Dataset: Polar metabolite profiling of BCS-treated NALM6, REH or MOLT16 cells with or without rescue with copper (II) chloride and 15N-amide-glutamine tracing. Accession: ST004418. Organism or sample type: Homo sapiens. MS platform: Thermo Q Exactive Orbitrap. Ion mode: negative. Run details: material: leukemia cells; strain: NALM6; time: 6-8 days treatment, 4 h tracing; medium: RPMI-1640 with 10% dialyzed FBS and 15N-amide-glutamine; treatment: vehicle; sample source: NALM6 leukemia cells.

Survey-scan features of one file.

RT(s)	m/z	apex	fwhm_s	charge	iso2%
328	276.988	4.0e7	65	-	-
328	398.956	4.7e6	32	-	-
328	394.966	2.7e9	74	1	8
328	306.986	6.2e8	93	-	-
328	153.998	3.4e8	97	1	-
328	308.982	5.6e7	91	-	-
328	124.988	5.1e6	7	-	-
328	262.984	3.9e6	10	-	-
328	278.984	3.9e6	22	-	-
328	178.993	3.3e6	13	-	-
328	795.937	3.2e6	7	-	-
330	122.993	8.1e7	38	-	-
330	228.979	9.6e6	95	-	-
330	261.996	6.2e6	36	-	-
330	94.996	5.0e6	13	-	-
330	258.008	4.9e6	35	-	-
330	241.975	3.0e6	10	-	-
330	229.999	2.6e6	8	-	-
331	395.015	2.6e6	15	-	-
331	257.996	2.9e7	94	-	-
331	258.979	1.8e7	37	-	-
331	201.993	9.4e6	110	-	-
331	111.996	4.9e6	20	-	-
332	305.971	6.0e6	83	-	-
332	87.997	5.0e6	6	-	-
332	321.985	4.4e6	6	-	-
332	168.047	3.1e6	10	-	-
332	108.005	2.7e6	35	-	-
334	307.990	7.7e7	91	-	-
334	394.993	1.7e7	73	-	-
334	307.004	3.7e6	23	-	-
334	233.982	2.7e7	104	-	-
334	394.987	1.1e7	45	-	-
334	395.177	6.4e6	9	-	-
335	394.751	5.7e6	6	-	-
335	261.214	4.1e6	102	-	-
335	169.993	2.0e8	104	-	-
335	110.993	7.4e7	46	-	-
335	138.021	3.7e7	103	-	-
335	232.974	3.6e7	104	-	-
335	200.019	3.2e7	104	-	-
335	205.988	2.8e7	100	-	-
335	198.991	1.9e7	103	-	-
335	257.869	9.9e6	6	1	-
335	151.982	9.0e6	15	-	-
335	212.985	8.0e6	100	-	-
335	177.980	5.6e6	26	-	-
335	228.997	4.0e6	6	-	-
335	207.983	3.0e6	17	-	-
337	258.985	5.3e8	104	-	-
337	259.985	4.0e8	104	-	-
337	259.978	3.4e8	104	-	-
337	152.990	2.4e8	115	-	-
337	231.990	3.7e7	102	-	-
337	261.981	3.2e7	93	-	-
337	257.993	2.5e7	26	-	-
337	258.000	1.2e7	68	-	-
337	185.970	6.4e6	99	-	-
337	306.967	4.3e6	11	-	-
337	188.985	3.7e6	54	-	-
337	184.024	3.5e6	19	-	-
338	301.012	6.8e6	86	-	-
338	138.988	5.4e8	104	-	-
338	197.988	2.3e8	116	-	-
338	260.993	2.8e7	82	-	-
338	106.997	6.8e6	9	-	-
338	139.987	5.5e6	52	-	-
338	277.996	5.5e6	28	-	-
338	124.988	4.3e6	15	-	-
339	394.944	1.4e7	68	-	-
339	258.095	1.1e7	5	1	-
339	394.759	6.0e6	8	-	-
340	350.976	2.2e8	104	-	-
340	199.011	2.5e7	106	1	-
340	352.971	1.9e7	99	-	-
340	226.010	6.6e6	15	-	-
340	205.975	3.7e6	25	-	-
340	243.986	3.3e6	10	-	-
340	82.996	3.1e6	14	-	-
341	260.981	4.5e7	99	-	-
341	304.979	9.4e6	90	-	-
341	260.988	4.3e7	97	-	-
341	257.873	1.2e7	9	1	12
341	204.980	1.0e7	90	-	-
341	232.987	4.6e6	4	-	-
341	202.988	3.7e6	38	-	-
341	138.982	3.5e6	7	-	-
341	395.008	2.6e6	23	-	-
342	395.172	5.3e6	3	-	-
343	228.014	1.9e7	113	1	-
343	258.090	1.1e7	3	-	-
343	257.868	5.9e6	6	-	-
343	164.019	3.9e6	91	-	-
343	198.016	3.5e6	15	-	-
343	199.992	2.6e6	6	-	-
344	175.487	3.6e6	10	-	-
346	395.178	3.5e6	4	-	-
347	776.959	3.8e6	17	-	-
347	269.040	3.6e6	68	-	-
347	272.003	3.5e6	67	-	-
350	138.004	4.3e7	13	1	-
350	167.006	7.9e6	34	-	-
350	94.981	3.3e6	34	-	-
351	181.993	6.2e7	31	1	4
351	183.001	1.1e7	32	-	-
351	121.001	9.3e6	32	-	-
351	130.089	6.0e6	19	-	-
351	165.998	4.9e6	28	-	-
351	153.994	4.5e6	9	-	-
353	164.990	1.5e7	35	-	-
353	89.025	6.0e6	60	-	-
353	123.017	3.1e6	29	-	-
354	380.986	1.1e7	28	-	-
354	139.999	2.6e6	22	-	-
359	138.004	3.9e7	13	1	-
359	258.089	2.9e6	8	-	-
360	367.007	1.8e7	40	-	-
360	151.982	3.5e6	26	-	-
360	395.179	3.0e6	4	1	-
360	178.993	3.0e6	29	-	-
362	153.994	3.9e6	12	-	-
362	274.001	2.7e6	7	-	-
363	364.991	4.1e6	17	-	-
363	258.093	3.3e6	5	1	15
366	173.010	3.0e6	9	-	-
367	139.991	7.0e6	10	-	-
367	99.009	3.0e6	9	-	-
370	391.034	5.0e6	3	1	-
370	138.004	2.9e7	7	-	-
370	426.938	1.6e7	3	1	15
370	335.017	6.4e6	66	-	-
370	351.012	4.4e6	47	1	-
370	395.174	3.7e6	12	-	-
372	111.010	5.1e6	28	-	-
376	129.021	1.7e7	26	-	-
376	99.009	5.1e6	20	-	-
376	190.037	3.6e6	22	-	-
378	391.034	6.8e6	3	-	-
378	173.010	6.3e6	23	-	-
378	233.031	4.8e6	25	-	-
378	139.991	4.4e6	4	-	-
378	586.993	4.1e6	3	-	-
379	143.000	5.0e6	20	-	-
379	112.990	3.8e6	16	-	-
382	191.021	4.1e6	35	-	-
394	139.991	3.4e6	6	-	-
397	122.993	7.6e6	16	-	-
407	275.014	1.4e7	32	1	-
420	122.993	3.3e6	12	-	-
422	362.994	1.8e7	19	-	-
422	758.967	1.0e7	9	1	18
434	364.991	7.8e7	10	1	8
434	257.982	5.1e7	3	1	15
434	173.010	1.0e7	15	1	-
434	75.009	7.0e6	4	-	-
434	114.058	6.7e6	18	1	-
434	128.037	4.6e6	13	1	-
434	229.987	3.7e6	3	-	-
436	129.021	6.0e6	10	-	-
436	146.047	4.1e6	10	1	-
436	159.012	3.5e6	6	-	-
436	89.025	2.9e6	19	-	-
438	101.025	3.6e6	15	1	-
439	75.009	1.2e7	7	1	-
439	274.001	7.3e6	10	1	9
442	391.034	1.6e7	10	1	3
442	115.005	1.4e7	10	1	1
442	390.038	3.7e6	10	-	-
446	394.966	2.4e8	3	1	11
446	257.982	1.2e8	3	1	-
446	306.986	3.9e7	3	1	9
446	229.987	7.0e6	3	1	13
446	350.976	4.8e6	3	1	10
446	586.993	4.2e6	3	1	10
446	275.980	2.9e6	3	-	-
446	273.977	2.7e6	3	1	8
446	303.975	2.6e6	3	1	-
447	191.021	3.6e7	15	1	2
447	129.021	2.3e7	16	1	1
447	383.048	8.7e6	11	1	4
450	257.982	6.4e7	4	1	11
450	105.020	1.2e7	6	-	-
450	138.988	9.1e6	6	1	4
450	229.987	5.6e6	4	1	10
450	138.021	3.2e6	84	-	-
450	350.976	3.0e6	3	1	-
453	261.062	2.4e7	22	1	2
453	190.095	2.9e6	13	-	-
453	333.020	2.7e6	15	-	-
454	305.033	6.8e6	16	1	-
454	171.031	4.7e6	22	1	-
456	105.020	3.5e7	6	1	1
456	219.033	1.5e7	10	1	2
456	218.036	3.6e6	10	1	28
460	394.966	2.2e8	3	1	8
460	257.982	1.3e8	3	1	14
460	306.986	3.3e7	3	1	9
460	229.987	6.8e6	3	1	15
460	350.976	3.8e6	3	1	9
460	275.980	2.8e6	3	-	-
460	273.977	2.8e6	3	-	-
460	303.975	2.7e6	3	-	-
467	394.965	1.9e8	3	1	8
467	257.982	1.3e8	3	1	13
467	306.986	3.5e7	3	1	9
467	138.988	1.9e7	7	1	-
467	229.987	1.1e7	3	1	11
467	790.939	9.3e6	7	1	22
467	169.993	6.7e6	12	1	-
467	152.990	6.1e6	12	-	-
467	350.976	3.6e6	3	1	-
467	275.980	2.7e6	3	-	-
472	394.966	7.6e7	3	1	10
472	257.982	2.8e7	3	1	14
472	306.986	1.0e7	3	1	9
473	206.032	2.7e6	37	1	-
475	129.021	8.4e6	15	1	1
478	394.965	6.7e7	3	1	8
478	257.982	3.5e7	3	1	13
478	306.986	1.1e7	3	1	9
478	138.988	5.0e6	6	-	-
478	229.987	2.9e6	3	1	10
482	190.037	1.6e7	33	-	-
482	363.039	7.3e6	12	1	1
484	130.016	1.6e7	30	-	-
484	103.004	9.1e6	6	-	-
484	129.021	7.0e6	7	1	-
485	394.965	5.9e7	3	1	8
485	257.982	2.8e7	3	1	11
485	306.986	8.0e6	3	1	9
485	88.004	4.8e6	21	1	-
485	138.988	4.4e6	6	-	-
485	152.990	2.9e6	6	-	-
488	335.044	5.1e7	6	1	3
488	103.004	1.6e7	6	-	-
488	334.048	1.4e7	5	-	-
493	201.053	1.1e7	12	1	1
494	94.981	6.1e6	49	-	-
497	103.004	3.3e7	6	-	-
500	135.032	3.4e8	9	1	1
500	163.026	2.3e8	13	1	1
500	307.048	7.8e7	3	1	2
500	279.053	7.8e7	3	1	2
500	165.042	6.7e7	10	1	1
500	278.057	2.0e7	3	-	-
500	306.052	1.9e7	3	-	-
500	309.064	1.6e7	3	1	2
500	337.059	1.2e7	10	1	-
500	327.057	7.5e6	4	1	2
500	129.021	7.3e6	24	-	-
500	94.981	5.8e6	9	-	-
500	320.998	4.6e6	7	1	9
500	365.993	4.4e6	3	1	5
500	308.067	3.9e6	4	-	-
500	133.016	3.6e6	9	1	5
500	336.062	3.2e6	9	-	-
509	146.019	2.9e7	6	1	-
509	309.047	5.9e6	6	1	2
510	96.970	4.3e6	10	-	-
512	363.038	9.7e6	4	1	3
512	345.028	5.3e6	4	1	2
512	289.038	5.1e6	4	1	-
512	317.033	4.5e6	4	1	-
512	299.022	3.4e6	6	1	3
513	394.965	2.6e7	3	1	7
513	115.005	2.4e7	10	-	-
513	335.043	2.0e7	3	1	-
513	147.020	1.0e7	7	-	-
513	145.011	6.5e6	6	-	-
513	257.982	5.5e6	3	1	15
513	306.986	3.0e6	3	1	9
518	145.016	1.2e9	12	1	-
518	291.036	4.7e7	3	1	2
518	191.021	3.9e7	6	1	1
518	129.021	2.5e7	7	1	-
518	180.992	2.2e7	6	1	37
518	337.042	1.6e7	4	1	2
518	96.970	1.0e7	12	-	-
518	391.033	9.3e6	4	1	3
518	87.009	8.8e6	6	1	-
518	143.000	4.6e6	19	-	-
518	98.967	4.2e6	13	-	-
518	99.009	3.9e6	13	-	-
518	383.048	3.6e6	5	1	1
519	226.997	4.3e6	6	1	34
528	130.053	3.0e6	12	1	7
530	165.042	9.7e7	13	1	1
530	394.966	1.6e7	3	1	9
530	257.982	6.4e6	3	1	14
530	335.043	4.2e6	3	1	-
530	171.008	4.0e6	15	1	-
530	318.097	2.7e6	11	1	-
533	339.075	1.7e7	7	1	3
533	161.011	4.5e6	13	1	-
533	311.063	4.5e6	3	1	2
533	226.997	4.4e6	3	1	36
533	338.079	3.9e6	7	-	-
533	337.042	3.0e6	3	1	-
533	365.054	2.8e6	14	-	-
537	265.057	3.5e6	13	1	-
541	129.021	7.3e6	9	-	-
547	87.009	4.7e6	13	-	-
549	191.021	3.7e7	10	1	1
549	367.053	2.7e7	7	1	3
549	124.009	2.4e7	7	-	-
549	146.060	2.2e7	13	1	-
549	375.038	1.3e7	4	-	-
549	175.034	8.3e6	4	-	-
549	129.021	7.9e6	13	-	-
549	94.981	7.4e6	34	-	-
549	101.025	6.9e6	15	1	-
549	331.073	6.2e6	15	1	5
549	145.063	5.4e6	13	1	24
549	119.037	3.8e6	12	-	-
549	374.043	3.7e6	7	-	-
550	111.010	2.6e6	28	-	-
551	300.040	5.6e6	10	1	5
552	359.045	3.8e7	3	1	3
552	175.018	2.4e7	13	-	-
552	358.048	8.1e6	3	-	-
552	175.015	6.0e6	16	-	-
553	175.087	9.8e6	7	-	-
553	174.964	7.7e6	9	-	-
555	87.009	1.5e7	9	1	-
555	175.017	1.5e7	10	-	-
556	176.029	2.5e8	13	-	-
556	127.005	7.2e6	7	-	-
556	174.018	6.1e6	25	-	-
556	178.034	2.9e6	21	-	-
561	175.026	3.6e9	23	-	-
561	351.058	7.9e7	3	1	3
561	177.030	4.2e7	23	-	-
561	359.043	2.2e7	3	1	-
561	113.026	6.0e6	22	-	-
561	71.014	3.3e6	6	-	-
562	257.982	5.4e6	3	-	-
563	175.032	7.9e7	6	-	-
563	394.962	5.2e7	3	1	9
563	174.965	1.2e7	12	1	-
563	306.984	6.2e6	3	-	-
565	176.029	2.0e8	10	-	-
565	115.005	6.6e7	23	1	1
565	127.005	1.3e7	18	-	-
565	175.036	1.0e7	7	-	-
565	124.009	3.2e6	7	-	-
566	394.965	1.5e8	3	1	8
566	306.985	2.7e7	3	1	8
566	359.043	2.4e7	6	-	-
566	257.982	2.4e7	3	1	18
566	145.016	1.9e7	13	1	-
566	153.998	1.8e7	6	-	-
566	87.009	1.3e7	7	-	-
566	373.039	9.3e6	6	1	-
566	135.032	6.2e6	16	-	-
566	570.997	5.8e6	3	1	6
566	358.047	5.7e6	6	-	-
566	364.991	3.2e6	4	1	-
566	261.073	2.9e6	6	-	-
568	99.009	3.1e6	12	-	-
569	174.963	5.8e6	6	-	-
571	94.981	5.9e6	12	-	-
573	394.965	1.1e7	3	-	-
574	367.052	1.7e7	9	1	4
574	375.037	8.5e6	4	1	3
574	277.057	4.2e6	5	1	3
575	129.021	1.0e7	15	-	-
575	145.016	8.1e6	6	-	-
575	534.124	4.7e6	7	1	5
577	146.047	1.4e8	12	1	1
577	96.970	6.3e6	7	-	-
577	244.060	4.3e6	9	1	2
577	111.010	2.8e6	29	-	-
581	359.043	4.5e6	6	-	-
583	128.037	2.6e7	12	1	-
583	182.060	8.6e6	10	-	-
583	138.021	4.4e6	19	1	-
583	214.050	3.1e6	10	-	-
583	182.010	2.6e6	18	-	-
584	394.965	1.5e8	3	1	8
584	176.029	7.1e7	9	-	-
584	257.982	4.6e7	3	1	15
584	306.986	2.6e7	3	1	8
584	145.016	1.7e7	7	-	-
584	175.018	7.6e6	6	-	-
584	373.039	6.0e6	3	1	102
584	138.988	5.9e6	6	-	-
584	331.072	5.5e6	5	-	-
584	570.998	5.3e6	2	1	7
584	165.042	5.3e6	6	-	-
584	135.032	4.8e6	25	1	4
584	534.124	4.5e6	5	-	-
584	124.009	4.2e6	6	-	-
584	87.009	3.8e6	19	-	-
584	146.060	3.8e6	6	-	-
584	175.019	3.8e6	6	-	-
584	229.987	3.3e6	3	-	-
584	169.993	3.1e6	6	-	-
584	175.089	2.7e6	6	-	-
586	244.060	3.4e6	3	-	-
587	174.018	1.2e7	16	-	-
